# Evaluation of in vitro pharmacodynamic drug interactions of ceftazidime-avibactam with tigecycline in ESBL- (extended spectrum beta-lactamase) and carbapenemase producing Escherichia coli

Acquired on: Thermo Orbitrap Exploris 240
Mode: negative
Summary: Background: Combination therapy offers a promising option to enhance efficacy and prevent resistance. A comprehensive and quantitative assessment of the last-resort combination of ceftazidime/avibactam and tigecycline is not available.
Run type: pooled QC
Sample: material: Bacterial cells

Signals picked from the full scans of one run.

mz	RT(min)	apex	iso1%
199.1341	1.51	3.5e5	-
123.0565	1.51	2.9e5	-
499.2372	1.51	2.5e5	-
672.4551	1.51	2.2e5	-
110.0361	1.51	2.1e5	-
108.0568	1.51	2.1e5	-
339.1637	1.51	2.0e5	-
283.1376	1.51	1.5e5	-
321.1745	1.51	1.4e5	-
405.2037	1.51	1.4e5	-
353.1797	1.51	1.1e5	-
603.3537	1.51	9.6e4	-
208.8641	1.51	9.4e4	-
146.0473	1.51	8.5e4	-
101.0609	1.52	2.2e6	6
92.0255	1.52	1.8e6	-
131.0364	1.52	1.7e6	-
109.0408	1.52	1.4e6	-
120.0568	1.52	1.1e6	-
121.0521	1.52	1.0e6	-
124.0517	1.52	9.7e5	-
163.0627	1.52	9.5e5	-
66.0098	1.52	9.0e5	-
68.0142	1.52	7.9e5	-
67.0302	1.52	7.3e5	-
65.9986	1.52	6.4e5	-
122.0361	1.52	5.7e5	-
116.0255	1.52	5.1e5	-
134.0361	1.52	4.4e5	-
82.0299	1.52	3.7e5	-
138.0674	1.52	3.6e5	-
144.0569	1.52	3.4e5	-
150.0674	1.52	3.2e5	-
155.1079	1.52	3.1e5	-
107.0252	1.52	3.0e5	-
149.0470	1.52	2.8e5	-
155.0365	1.52	1.8e5	-
80.0255	1.52	1.6e5	-
210.8611	1.52	1.6e5	-
135.0314	1.52	1.2e5	-
